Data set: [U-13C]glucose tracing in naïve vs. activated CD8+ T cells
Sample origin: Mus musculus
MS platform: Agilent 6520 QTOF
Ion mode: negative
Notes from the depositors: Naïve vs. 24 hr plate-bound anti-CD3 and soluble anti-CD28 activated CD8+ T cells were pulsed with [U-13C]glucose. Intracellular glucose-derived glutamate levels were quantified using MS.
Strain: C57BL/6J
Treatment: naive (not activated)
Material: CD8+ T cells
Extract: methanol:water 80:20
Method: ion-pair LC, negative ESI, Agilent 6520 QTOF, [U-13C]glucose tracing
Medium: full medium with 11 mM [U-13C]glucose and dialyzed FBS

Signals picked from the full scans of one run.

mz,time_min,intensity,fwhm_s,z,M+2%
491.022,3.39,1.2e3,2,-,-
212.998,3.40,1.4e3,5,-,-
425.009,3.40,1.4e3,4,-,-
273.018,3.40,2.0e3,1,-,-
230.996,3.40,1.9e3,10,-,-
261.000,3.40,1.3e3,5,-,-
257.002,3.41,2.0e3,2,-,-
315.004,3.41,1.7e3,3,-,-
186.002,3.41,1.3e3,8,-,-
117.005,3.41,1.5e3,8,-,-
175.002,3.41,1.2e3,1,-,-
307.007,3.41,2.4e3,43,-,-
295.019,3.42,2.4e3,2,-,-
351.007,3.42,2.1e3,23,-,-
305.012,3.42,1.9e3,15,-,-
205.001,3.42,1.1e3,2,-,-
379.003,3.42,1.9e3,3,-,-
495.021,3.42,1.4e3,4,-,-
547.025,3.42,1.3e3,3,-,-
355.014,3.43,2.8e3,46,-,-
268.998,3.43,2.4e3,4,-,-
242.996,3.43,1.6e3,17,-,-
505.017,3.43,1.5e3,16,-,-
407.013,3.43,2.0e3,13,-,-
299.007,3.43,1.6e3,8,-,-
159.010,3.43,1.5e3,4,-,-
168.996,3.43,1.4e3,6,-,-
293.003,3.43,1.2e3,4,-,-
339.008,3.44,2.6e3,21,-,-
451.016,3.44,1.7e3,1,-,-
278.997,3.44,1.6e3,5,-,-
220.999,3.44,1.5e3,4,-,-
235.000,3.44,1.7e3,10,-,-
329.004,3.44,1.7e3,5,-,-
473.020,3.44,1.6e3,9,-,-
175.006,3.44,1.3e3,3,-,-
393.008,3.44,2.0e3,17,-,-
415.019,3.44,1.7e3,14,-,-
447.024,3.44,1.4e3,3,-,-
215.002,3.44,1.3e3,5,-,-
505.026,3.44,1.3e3,3,-,-
98.939,3.44,1.2e3,26,-,-
331.005,3.45,1.7e3,11,-,-
301.010,3.45,2.6e3,7,-,-
218.994,3.45,2.5e3,5,-,-
349.010,3.45,2.0e3,7,-,-
309.005,3.46,3.2e3,51,-,-
319.008,3.46,2.4e3,3,-,-
275.001,3.46,2.2e3,15,-,-
371.012,3.46,1.7e3,6,1,-
527.031,3.46,1.4e3,8,-,-
577.024,3.46,1.1e3,2,-,-
180.992,3.46,3.0e3,21,-,-
101.933,3.46,2.6e3,26,-,-
295.014,3.46,2.4e3,2,-,-
357.008,3.46,2.3e3,29,-,-
385.012,3.46,1.7e3,7,-,-
475.020,3.46,1.7e3,20,-,-
397.017,3.46,1.6e3,3,-,-
239.003,3.46,1.5e3,7,-,-
210.995,3.46,1.3e3,4,-,-
569.030,3.46,1.2e3,5,-,-
351.012,3.46,2.7e3,4,-,-
405.014,3.46,2.4e3,15,-,-
327.001,3.46,2.3e3,19,-,-
267.007,3.46,1.9e3,9,-,-
433.020,3.46,1.8e3,13,-,-
403.016,3.46,1.8e3,25,-,-
449.016,3.46,1.7e3,18,-,-
489.019,3.46,1.4e3,15,-,-
541.027,3.46,1.3e3,10,-,-
133.008,3.46,1.2e3,7,-,-
561.023,3.46,1.1e3,2,-,-
265.001,3.47,2.4e3,3,-,-
317.005,3.47,2.1e3,14,-,-
417.015,3.47,2.0e3,21,-,-
305.008,3.47,1.9e3,3,-,-
230.999,3.47,1.8e3,3,-,-
303.007,3.47,1.7e3,9,-,-
439.016,3.47,1.7e3,24,-,-
453.016,3.47,1.5e3,6,-,-
217.010,3.47,1.3e3,3,-,-
291.010,3.47,3.4e3,49,-,-
359.007,3.47,2.4e3,15,-,-
225.002,3.47,2.3e3,9,-,-
305.012,3.47,2.3e3,4,-,-
289.009,3.47,1.9e3,31,-,-
363.012,3.47,1.7e3,10,-,-
445.017,3.47,1.6e3,17,-,-
435.020,3.47,1.6e3,2,-,-
567.026,3.47,1.2e3,10,-,-
555.026,3.47,1.1e3,11,-,-
553.025,3.47,1.1e3,11,-,-
333.013,3.48,2.1e3,15,1,-
285.003,3.48,1.9e3,4,-,-
263.001,3.48,1.8e3,6,-,-
487.020,3.48,1.7e3,21,-,-
172.043,3.48,1.6e3,10,-,-
145.924,3.48,1.5e3,7,-,-
101.022,3.48,1.5e3,5,-,-
